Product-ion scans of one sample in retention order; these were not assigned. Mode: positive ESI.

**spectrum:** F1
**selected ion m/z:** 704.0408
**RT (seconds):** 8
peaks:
602.0230 8
622.0428 7
643.9321 5
644.0100 100
645.0107 17
//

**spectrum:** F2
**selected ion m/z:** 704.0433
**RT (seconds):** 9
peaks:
602.0059 5
622.0251 5
643.9368 4
644.0112 100
645.0160 13
646.0176 4
//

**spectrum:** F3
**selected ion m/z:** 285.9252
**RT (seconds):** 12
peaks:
70.0673 23
84.0459 10
84.0819 16
110.0723 100
111.0744 7
112.0875 10
129.1033 18
130.0508 10
156.0771 12
162.1030 8
176.1185 27
183.1502 7
195.1135 10
221.1040 6
221.1412 8
231.1242 65
232.1269 10
238.1663 10
249.0983 11
249.1346 8
254.1607 9
284.1353 7
//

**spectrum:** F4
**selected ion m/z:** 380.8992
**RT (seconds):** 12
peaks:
70.0667 20
84.0822 11
110.0722 100
112.0875 15
129.1031 31
130.0507 25
147.0770 17
156.0769 15
157.1088 10
162.1026 9
176.1180 18
183.1506 15
226.1570 9
231.1246 96
232.1273 13
238.1663 16
246.1641 17
249.0982 10
254.1616 12
271.1883 16
284.1349 28
335.2191 13
//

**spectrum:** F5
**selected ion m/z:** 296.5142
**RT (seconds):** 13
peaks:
70.0672 11
84.0455 7
84.0825 31
110.0722 100
111.0746 8
129.1024 12
130.0508 10
147.0774 5
156.0771 9
158.9265 7
176.1193 18
176.9356 6
183.1483 7
194.9446 14
221.1409 9
231.1245 41
232.1277 5
232.9248 5
249.1023 5
249.1343 8
250.9389 12
284.1360 8
//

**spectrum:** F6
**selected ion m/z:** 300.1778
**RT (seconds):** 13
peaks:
70.0681 30
84.0457 12
84.0818 23
84.9608 15
110.0727 100
111.0736 8
129.1041 19
155.0941 8
158.9303 8
162.1041 10
176.1181 17
194.9479 13
198.9429 7
200.9744 9
216.9517 9
218.9841 33
231.1254 43
232.1243 9
232.9285 9
233.0093 8
234.9618 21
250.9387 14
//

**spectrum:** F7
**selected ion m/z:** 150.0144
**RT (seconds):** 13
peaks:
68.9842 24
69.9852 3
82.0155 17
85.0847 5
86.9942 80
87.9950 12
88.9937 7
96.9896 15
100.0252 23
101.0251 4
105.0041 100
106.0052 21
107.0021 6
110.0097 17
118.0358 15
123.0145 58
124.0158 6
125.0133 4
128.0198 66
129.0225 9
146.0303 25
147.0331 3
//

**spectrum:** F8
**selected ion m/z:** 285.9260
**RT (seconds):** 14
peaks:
80.9489 31
82.9463 12
84.9600 5
90.9783 20
110.0731 16
120.0046 9
150.0151 7
164.0323 4
169.0957 18
177.0274 4
177.0621 5
191.0446 11
191.0773 100
//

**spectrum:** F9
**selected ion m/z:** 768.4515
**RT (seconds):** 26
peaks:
110.0717 4
147.0774 7
231.1263 3
244.1297 46
245.1327 5
488.7993 5
519.3170 7
561.8358 4
590.3482 4
590.8468 3
632.8919 8
633.3948 5
638.3801 4
646.8918 25
647.3911 18
647.8945 8
679.3577 3
695.4177 3
759.4498 3
759.9425 6
760.4422 4
768.4517 100
//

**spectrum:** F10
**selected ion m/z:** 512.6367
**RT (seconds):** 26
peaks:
70.0677 16
110.0725 38
129.1035 9
130.0510 17
147.0773 50
155.0934 8
183.1503 10
227.1034 18
231.1245 50
244.1296 100
245.1323 17
246.1645 10
251.1558 11
254.1613 13
266.1255 10
271.1872 8
312.1172 29
365.2300 12
382.2560 9
488.8017 11
489.3034 9
491.3213 16
//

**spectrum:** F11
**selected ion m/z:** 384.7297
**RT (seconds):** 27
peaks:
70.0675 40
84.0456 18
84.0823 13
86.0977 13
110.0723 98
112.0881 18
129.1031 23
130.0507 13
155.0934 14
176.1191 12
183.1495 21
227.1044 14
231.1246 100
232.1263 15
238.1646 15
246.1640 24
251.1569 24
254.1613 19
271.1874 17
335.2195 12
365.2286 13
382.2568 16
//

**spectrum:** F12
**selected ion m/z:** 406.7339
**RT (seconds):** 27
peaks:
70.0673 46
84.0459 12
84.0825 12
86.0979 13
110.0721 89
112.0880 15
129.1030 22
155.0935 14
157.1090 13
176.1185 12
183.1500 24
231.1245 100
232.1272 14
238.1658 15
245.1138 14
246.1652 32
251.1569 25
254.1622 20
271.1880 21
335.2200 14
365.2289 15
382.2570 17
//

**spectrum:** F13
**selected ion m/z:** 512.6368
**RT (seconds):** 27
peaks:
70.0674 15
110.0721 40
129.1025 9
130.0504 14
147.0773 46
155.0931 9
183.1493 9
227.1032 18
231.1244 45
244.1298 100
245.1335 13
246.1647 8
251.1564 11
254.1611 9
266.1255 9
271.1891 8
312.1176 10
351.2325 8
365.2297 10
382.2558 9
488.8040 12
491.3229 16
//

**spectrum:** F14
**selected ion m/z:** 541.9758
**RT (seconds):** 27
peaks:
70.0674 16
110.0723 28
129.1033 8
155.0936 8
157.1025 9
183.1502 7
227.1028 7
231.1247 33
245.1138 100
246.1170 13
246.1644 7
251.1568 10
266.1247 9
332.1455 11
365.2292 7
382.2578 8
488.8024 8
489.3036 7
491.3200 14
519.3158 22
520.3177 6
541.9758 7
//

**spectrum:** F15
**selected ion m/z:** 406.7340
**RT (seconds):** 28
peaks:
70.0674 55
84.0460 15
84.0827 13
86.0979 17
110.0723 100
112.0876 17
129.1035 24
155.0933 15
157.1080 13
183.1498 23
226.1571 12
231.1247 99
232.1273 15
238.1661 17
245.1142 14
246.1645 27
251.1563 24
254.1618 18
271.1880 20
335.2199 13
365.2291 13
382.2573 18
//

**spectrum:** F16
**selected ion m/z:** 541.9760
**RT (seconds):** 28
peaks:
70.0674 14
110.0724 28
129.1033 8
155.0934 7
157.1029 8
183.1498 8
185.0940 6
231.1245 34
245.1141 100
246.1171 12
246.1642 7
251.1564 10
254.1613 6
266.1253 10
332.1459 10
365.2300 8
382.2565 8
488.8033 10
489.3032 6
491.3205 14
519.3157 23
520.3182 6
//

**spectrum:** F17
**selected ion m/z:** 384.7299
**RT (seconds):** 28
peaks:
70.0675 41
84.0463 20
84.0821 14
86.0984 12
110.0722 100
112.0883 16
129.1029 22
130.0506 13
155.0939 13
157.1091 11
176.1193 12
183.1501 21
231.1246 95
232.1278 14
238.1646 14
246.1643 22
251.1568 20
254.1621 20
271.1879 17
335.2197 13
365.2289 13
382.2567 13
//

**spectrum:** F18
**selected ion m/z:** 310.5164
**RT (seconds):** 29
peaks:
70.0676 18
83.0619 6
84.0462 10
84.0826 7
86.0978 9
93.0460 5
110.0723 100
111.0754 6
112.0878 3
116.0719 7
129.1032 9
152.1443 3
155.0933 5
162.1037 3
169.1342 4
176.1185 8
183.1493 7
213.1245 33
231.1248 29
232.1272 5
235.1194 9
238.1666 4
//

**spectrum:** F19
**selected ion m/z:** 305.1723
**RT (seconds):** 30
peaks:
70.0670 16
84.0452 5
84.0824 30
86.0980 8
88.0407 6
110.0722 100
111.0753 7
116.0719 15
129.1033 40
139.0871 6
156.0782 9
166.0618 17
176.1195 12
178.1347 7
209.0924 7
223.1561 9
224.1759 8
226.1189 5
231.1245 15
234.1241 9
235.1205 12
251.1516 13
//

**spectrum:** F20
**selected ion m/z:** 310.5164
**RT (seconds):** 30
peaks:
70.0675 26
83.0617 5
84.0460 9
84.0822 8
86.0981 8
93.0458 6
110.0724 100
111.0751 7
112.0876 4
116.0716 12
129.1032 11
152.1450 4
155.0934 6
169.1347 5
176.1190 8
183.1503 9
213.1240 48
214.1267 4
231.1249 33
232.1265 5
235.1192 8
238.1662 4
//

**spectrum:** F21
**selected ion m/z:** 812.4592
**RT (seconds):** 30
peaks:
245.1134 10
254.1623 2
332.1456 4
488.8036 2
519.3157 5
561.8380 3
562.3386 2
590.3499 2
632.8958 2
646.8910 7
647.3931 4
681.4006 3
681.9016 3
690.4071 9
690.9073 9
691.4112 4
729.4514 2
767.3671 2
803.4544 3
803.9547 5
804.4485 4
812.4608 100
//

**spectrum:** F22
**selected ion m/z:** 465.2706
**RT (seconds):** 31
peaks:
70.0676 5
84.0828 3
86.0970 4
110.0723 100
111.0741 6
129.1032 13
132.1029 4
133.0621 4
155.0933 9
183.1492 12
209.0926 4
231.1247 24
232.1278 6
235.1203 12
266.1268 9
299.1690 5
330.1932 8
396.7402 5
419.2066 6
454.2422 8
458.2864 11
465.2711 6
//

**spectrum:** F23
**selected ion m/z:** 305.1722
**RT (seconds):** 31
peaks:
70.0674 12
84.0824 29
86.0987 7
88.0411 6
110.0723 100
111.0753 7
116.0714 20
129.1031 38
139.0878 6
156.0774 8
166.0619 18
176.1189 12
178.1346 9
209.0928 6
223.1559 9
224.1758 8
226.1182 4
231.1234 7
233.1405 5
234.1247 9
235.1203 11
251.1511 12
//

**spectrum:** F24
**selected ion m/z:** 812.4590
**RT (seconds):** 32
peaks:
231.1242 2
245.1136 12
254.1600 3
332.1465 4
488.8028 3
519.3144 6
561.8389 4
562.3380 2
590.3453 2
632.8925 3
646.8906 6
647.3912 5
681.4014 4
681.8992 4
690.4066 11
690.9078 9
691.4076 4
767.3686 3
803.4545 3
803.9556 5
804.4517 4
812.4600 100
//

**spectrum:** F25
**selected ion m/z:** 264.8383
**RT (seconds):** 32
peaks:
70.0674 9
72.0830 5
84.0448 6
84.0827 100
85.0859 9
86.0975 9
103.0556 9
111.0899 4
112.0765 4
120.0813 48
127.0861 3
129.1029 69
130.1057 5
149.0045 6
166.0842 3
176.0177 3
183.1506 3
240.1366 8
//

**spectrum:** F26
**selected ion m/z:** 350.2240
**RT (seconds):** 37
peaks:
70.0675 9
72.0824 7
84.0823 19
86.0974 4
110.0717 11
120.0814 8
129.1027 100
130.1054 8
148.0606 6
183.1494 7
188.0689 46
210.1579 4
226.1550 21
227.1590 4
228.1717 9
231.1239 9
259.1279 6
276.1549 31
277.1615 4
300.6899 10
301.1944 4
325.2238 12
//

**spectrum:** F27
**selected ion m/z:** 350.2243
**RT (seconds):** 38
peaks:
70.0669 15
72.0824 9
84.0453 5
84.0824 26
86.0973 5
110.0722 11
120.0810 4
129.1032 100
130.1055 8
148.0615 4
183.1490 5
188.0681 14
226.1550 20
227.1564 4
228.1723 11
231.1242 8
259.1295 8
276.1550 27
277.1578 5
300.6887 10
301.1913 4
325.2237 15
//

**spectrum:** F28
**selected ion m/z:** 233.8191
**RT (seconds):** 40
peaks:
70.0671 34
72.0825 16
84.0469 11
84.0826 100
85.0857 7
86.0981 4
110.0720 12
111.0934 5
129.1026 75
130.0503 5
130.0879 3
130.1062 4
138.1293 8
147.1131 4
183.1490 6
210.1600 4
231.1270 5
//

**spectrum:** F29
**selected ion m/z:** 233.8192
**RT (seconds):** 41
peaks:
70.0672 30
72.0828 14
84.0451 9
84.0824 100
85.0839 5
110.0713 7
112.0775 4
129.1031 63
130.0865 4
130.1067 3
138.1288 4
183.1503 6
231.1252 4
//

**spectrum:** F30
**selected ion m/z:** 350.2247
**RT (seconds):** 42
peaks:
70.0671 16
72.0822 12
84.0456 4
84.0825 31
86.0982 5
104.0546 6
110.0721 13
128.0714 8
129.1029 100
130.0875 5
130.1051 8
147.1133 7
176.0751 5
183.1484 8
226.1564 23
228.1711 10
231.1249 9
256.1658 6
259.1284 8
276.1555 24
300.6894 10
325.2241 10
//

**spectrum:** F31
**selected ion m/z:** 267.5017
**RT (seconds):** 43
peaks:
70.0675 33
72.0824 10
84.0461 15
84.0825 77
85.0851 6
102.0550 6
110.0717 17
116.0712 5
120.0667 5
126.0922 5
129.1031 100
130.0502 7
130.1063 9
138.1290 8
168.1030 5
183.1496 11
195.1117 5
213.1243 5
226.1564 6
231.1225 5
240.1361 6
265.0485 5
//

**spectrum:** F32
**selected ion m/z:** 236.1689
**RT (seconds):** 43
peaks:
70.0674 31
72.0826 12
84.0458 6
84.0822 100
85.0862 6
101.1080 4
110.0716 3
129.1027 66
130.0511 3
130.0887 4
130.1049 6
138.1292 9
147.1125 5
183.1506 7
210.1582 3
//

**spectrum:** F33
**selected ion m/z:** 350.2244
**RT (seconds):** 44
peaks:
70.0672 15
72.0827 9
84.0825 29
86.0981 5
104.0546 7
110.0721 14
128.0717 4
129.1031 100
130.0885 7
130.1052 7
147.1133 5
148.0610 5
176.0748 5
183.1491 7
226.1553 19
228.1696 7
231.1257 9
256.1650 6
259.1289 8
276.1563 24
300.6906 10
325.2242 9
//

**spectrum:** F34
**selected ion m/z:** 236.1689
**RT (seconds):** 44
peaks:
70.0673 27
72.0827 13
84.0463 6
84.0824 100
85.0852 3
101.1090 3
112.0765 3
129.1032 60
130.0872 6
130.1049 3
138.1285 9
183.1496 8
200.1766 3
//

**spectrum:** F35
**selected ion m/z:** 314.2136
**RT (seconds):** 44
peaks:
70.0674 28
72.0828 17
84.0821 22
98.0617 4
116.0715 19
129.1031 100
130.0872 10
130.1049 8
147.1141 15
169.1336 6
183.1503 6
210.1603 3
213.1235 64
214.1267 8
215.1387 16
226.1553 12
228.1716 4
246.1819 11
//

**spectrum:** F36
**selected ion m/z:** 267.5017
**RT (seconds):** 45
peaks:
70.0670 27
72.0828 15
84.0454 12
84.0824 74
85.0859 5
102.0569 5
110.0721 14
120.0673 5
126.0930 7
127.0882 3
129.1029 100
130.1059 7
138.1285 8
139.0879 5
155.0947 4
167.1181 4
183.1518 8
195.1118 4
210.1598 5
231.0974 5
231.1261 6
240.1337 5
//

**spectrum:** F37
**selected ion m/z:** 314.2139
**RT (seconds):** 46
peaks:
70.0675 21
72.0828 14
84.0822 21
110.0719 3
116.0714 15
129.1030 100
130.0873 11
130.1052 9
147.1134 17
157.0982 4
169.1340 6
183.1498 4
197.1300 3
213.1241 48
214.1270 5
215.1382 8
226.1562 13
227.1598 3
228.1708 4
246.1823 12
256.1660 4
//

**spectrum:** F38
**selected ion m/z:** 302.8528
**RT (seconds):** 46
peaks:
84.0825 94
85.0850 7
86.0981 13
88.0404 8
102.0566 6
103.0555 7
110.0719 9
111.0929 9
120.0814 57
121.0855 6
129.1029 100
130.1064 9
139.0877 21
156.1147 10
184.1083 6
205.1336 11
209.0920 9
222.1603 9
224.1765 9
240.1351 16
250.1548 11
267.1837 6
//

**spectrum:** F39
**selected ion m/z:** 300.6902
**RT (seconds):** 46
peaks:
84.0823 86
85.0859 5
86.0979 10
88.0405 6
103.0552 7
110.0721 7
111.0931 7
120.0817 52
129.1028 100
130.1047 5
139.0869 18
156.1144 7
166.0879 8
195.1501 5
205.1338 13
209.0922 8
222.1599 9
224.1765 6
240.1354 11
250.1555 11
267.1824 8
294.1844 5
//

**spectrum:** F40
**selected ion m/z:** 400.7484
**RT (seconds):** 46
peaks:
70.0677 18
72.0827 10
84.0455 7
84.0824 25
110.0734 13
116.0721 15
129.1030 100
130.1074 9
183.1522 9
213.1251 6
226.1564 22
227.1035 18
228.1701 11
231.1028 9
231.1238 14
240.1349 12
286.1367 6
325.2230 10
351.2168 16
351.7166 7
357.2130 10
377.2020 11
//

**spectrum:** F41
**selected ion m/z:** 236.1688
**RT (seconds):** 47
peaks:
70.0666 23
71.0716 4
72.0824 15
84.0455 7
84.0824 100
85.0857 8
110.0722 9
120.0828 5
129.1031 56
130.0882 10
138.1284 7
139.0874 3
147.1128 7
158.0998 3
183.1495 5
//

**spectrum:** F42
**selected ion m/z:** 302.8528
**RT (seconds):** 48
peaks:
84.0458 7
84.0824 79
86.0976 13
88.0413 6
103.0551 6
110.0718 13
111.0933 8
120.0817 48
129.1029 100
130.1063 10
139.0868 14
147.1144 5
156.1153 8
166.0892 5
205.1346 11
209.0926 9
222.1600 9
224.1764 5
240.1342 12
250.1525 8
267.1840 8
294.1828 5
//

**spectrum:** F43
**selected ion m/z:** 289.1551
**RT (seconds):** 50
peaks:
70.0687 20
72.0817 15
84.0465 14
84.0821 96
102.0559 11
104.0538 16
110.0721 36
116.0716 17
126.0918 49
127.0891 11
129.1029 100
130.1052 15
133.0318 10
150.0596 21
155.0842 16
173.0918 25
175.1194 14
195.1121 8
231.1225 19
239.1512 8
240.1344 17
269.1535 9
//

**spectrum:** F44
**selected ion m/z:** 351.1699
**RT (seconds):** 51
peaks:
70.0679 20
84.0464 11
84.0822 32
102.0558 10
104.0529 22
110.0723 52
116.0709 19
127.0876 29
129.1031 100
130.0870 10
130.1039 8
147.1140 11
167.0844 9
176.1184 10
183.1501 12
188.0756 8
195.1117 10
200.1404 10
205.0970 9
222.1251 8
231.1251 52
232.1255 8
//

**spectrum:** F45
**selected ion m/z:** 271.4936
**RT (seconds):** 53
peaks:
70.0682 9
84.0828 34
86.0983 36
95.0618 10
110.0723 100
116.0706 13
120.0824 9
122.0718 17
129.1039 34
130.0868 11
138.0670 11
148.0863 9
166.0610 12
166.0973 11
167.0935 30
173.1293 13
178.1340 29
193.1082 11
195.0869 14
211.1179 10
223.1566 20
239.1143 30
//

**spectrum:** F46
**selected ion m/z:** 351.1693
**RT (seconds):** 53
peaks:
70.0673 37
84.0451 17
84.0822 47
86.0970 13
101.0719 9
102.0565 10
104.0529 15
110.0722 89
116.0705 40
127.0866 23
129.1038 100
130.0855 9
155.0913 12
176.1188 15
183.1495 19
188.0746 9
231.1244 85
232.1238 10
237.1349 11
246.1659 12
251.1598 11
254.1598 12
//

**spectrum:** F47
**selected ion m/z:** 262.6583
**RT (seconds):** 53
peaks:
84.0465 7
84.0824 54
86.0980 9
91.0556 45
107.0502 7
110.0724 5
118.0647 4
119.0500 39
120.0539 3
129.1031 66
130.1051 4
136.0767 100
137.0798 9
147.0446 5
147.1131 4
231.1337 3
248.1627 6
//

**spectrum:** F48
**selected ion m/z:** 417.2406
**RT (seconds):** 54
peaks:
70.0677 49
84.0458 36
84.0820 51
86.0974 32
110.0722 100
112.0868 17
129.1030 53
130.0509 24
147.1139 20
148.0609 21
173.1295 49
183.1498 22
231.1243 92
232.1275 21
241.1294 21
244.1668 33
246.1638 27
251.1556 24
254.1618 19
271.1860 19
365.2295 20
382.2559 18
//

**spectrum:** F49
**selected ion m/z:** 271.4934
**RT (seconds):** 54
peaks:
70.0668 12
72.0824 11
84.0471 11
84.0822 37
86.0983 31
110.0725 100
111.0741 10
116.0711 18
122.0724 16
129.1033 49
130.0875 12
166.0627 11
167.0930 22
173.1285 13
178.0624 9
178.1339 19
193.1096 11
195.0904 10
211.1194 10
221.1024 9
223.1549 19
239.1144 14
//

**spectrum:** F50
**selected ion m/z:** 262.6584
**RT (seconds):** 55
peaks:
84.0458 6
84.0824 49
86.0976 7
91.0557 44
92.0590 4
107.0504 6
110.0724 11
118.0661 4
119.0499 35
129.1030 64
130.0882 4
130.1052 5
136.0765 100
137.0801 11
147.0450 4
248.1609 3
//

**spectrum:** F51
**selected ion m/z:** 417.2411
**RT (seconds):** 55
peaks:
70.0673 55
84.0464 36
84.0823 40
86.0979 48
110.0719 100
112.0885 18
115.0880 20
129.1027 58
130.0506 23
147.1142 17
148.0614 26
173.1292 100
183.1505 27
231.1242 98
238.1644 17
241.1293 36
244.1654 26
246.1646 35
251.1561 27
271.1882 20
365.2295 16
382.2557 17
//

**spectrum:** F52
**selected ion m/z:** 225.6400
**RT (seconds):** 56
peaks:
72.0829 11
84.0824 36
103.0552 16
120.0817 100
121.0846 9
129.1032 21
130.0872 28
147.1136 11
204.1349 7
//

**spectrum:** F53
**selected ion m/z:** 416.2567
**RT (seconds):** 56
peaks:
70.0671 46
84.0459 36
84.0821 35
86.0977 42
110.0724 78
112.0870 19
115.0874 22
129.1032 49
130.0503 16
147.1136 15
148.0615 16
155.0938 14
157.1083 15
173.1293 100
183.1498 18
231.1249 84
232.1278 15
241.1299 41
244.1660 14
246.1650 24
251.1561 24
382.2571 14
//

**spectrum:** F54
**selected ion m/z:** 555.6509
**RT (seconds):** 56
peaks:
70.0672 45
110.0725 82
115.0877 43
116.0716 25
129.1027 24
148.0609 40
183.1490 24
198.1245 35
226.1190 100
231.1239 90
246.1641 30
251.1569 30
258.1098 34
259.0912 26
266.1255 26
279.1364 39
356.1451 79
358.1736 72
373.1736 68
463.9469 26
491.3227 40
519.3141 60
//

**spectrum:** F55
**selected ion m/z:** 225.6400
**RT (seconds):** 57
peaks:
72.0828 12
84.0824 38
103.0554 16
120.0816 100
121.0847 8
129.1030 19
130.0869 24
147.1136 8
204.1348 7
//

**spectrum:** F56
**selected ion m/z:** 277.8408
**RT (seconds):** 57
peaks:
70.0670 11
84.0822 22
86.0979 21
91.0556 16
112.0880 7
115.0872 6
116.0717 25
119.0503 18
120.0812 4
128.1071 3
129.1030 11
130.0873 5
136.0765 100
137.0799 8
173.1295 8
185.1035 3
223.1198 7
225.1706 5
241.1296 20
258.1560 6
//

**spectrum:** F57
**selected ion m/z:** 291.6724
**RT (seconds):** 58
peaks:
70.0675 89
72.0822 17
84.0826 19
110.0720 19
112.0878 40
115.0877 26
116.0716 49
127.0872 50
129.1042 14
154.0971 11
155.0819 14
169.1088 45
169.1348 27
173.0924 88
174.0963 9
185.1055 30
197.1056 28
197.1295 22
215.1136 9
239.1503 100
240.1514 9
256.1768 18
//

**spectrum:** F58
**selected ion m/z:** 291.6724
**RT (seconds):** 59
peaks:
70.0673 97
72.0825 17
84.0831 26
110.0722 17
112.0890 51
115.0870 16
116.0716 64
127.0868 44
129.1037 21
154.0976 23
155.0817 19
157.1093 12
169.1087 55
169.1347 32
173.0921 100
185.1034 36
197.1038 22
197.1295 30
215.1154 12
239.1512 79
240.1505 13
256.1787 19
//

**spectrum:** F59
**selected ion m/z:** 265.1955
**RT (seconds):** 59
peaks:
70.0672 55
84.0462 15
84.0824 99
86.0986 62
91.0563 13
110.0721 74
112.0882 43
115.0869 16
129.1037 37
130.0891 24
136.0755 22
138.0665 17
138.1277 12
147.1138 13
157.1092 14
183.1488 15
185.1036 36
194.1169 17
211.1438 12
225.1699 44
253.1673 100
254.1686 22
//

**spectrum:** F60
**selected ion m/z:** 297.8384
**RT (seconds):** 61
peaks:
70.0652 5
72.0833 8
84.0482 7
84.0831 52
85.0860 5
102.0576 5
110.0720 26
120.0803 4
127.0883 4
129.1031 100
130.0516 6
130.0867 4
130.1054 6
139.0885 7
150.0592 9
155.0818 5
170.0590 4
173.0928 10
183.1506 4
216.1332 6
244.1660 5
286.1422 5
//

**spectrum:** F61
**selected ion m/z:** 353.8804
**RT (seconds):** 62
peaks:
70.0675 17
72.0825 11
84.0455 10
84.0823 100
102.0555 7
104.0540 10
116.0716 9
129.1030 85
130.0869 24
147.1134 37
157.0977 7
167.1188 9
183.1492 19
185.1294 10
205.1006 12
213.0887 8
226.1560 8
240.1348 9
244.1656 64
245.1686 7
249.1600 7
312.6916 7
//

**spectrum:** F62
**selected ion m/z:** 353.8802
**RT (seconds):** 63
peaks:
70.0676 22
72.0821 8
84.0464 7
84.0822 100
104.0538 10
116.0718 8
129.1028 75
130.0876 17
130.1067 7
139.1237 6
147.1135 29
167.1193 9
183.1492 18
185.1301 7
205.0989 10
210.1608 6
213.0863 8
226.1561 8
228.1706 7
240.1352 9
244.1658 48
245.1682 8
//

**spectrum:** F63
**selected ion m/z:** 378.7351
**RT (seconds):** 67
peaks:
70.0672 7
72.0831 9
84.0824 14
110.0709 4
129.1027 100
130.0518 3
130.1053 7
148.0613 4
157.0985 4
183.1511 5
226.1561 16
227.1594 4
228.1703 8
256.1658 5
259.1276 5
276.1565 18
277.1571 3
300.6902 10
325.2221 12
356.2665 3
375.2250 3
//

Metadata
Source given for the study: food metagenome
Acquired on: maXis
Preparation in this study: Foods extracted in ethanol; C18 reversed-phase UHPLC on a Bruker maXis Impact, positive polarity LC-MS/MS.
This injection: method: C18 RP-UHPLC, positive mode, maXis Impact; material: food; extract: ethanol; dose: 1x dilution
Title: FOOD Project - Plate 1
Keywords: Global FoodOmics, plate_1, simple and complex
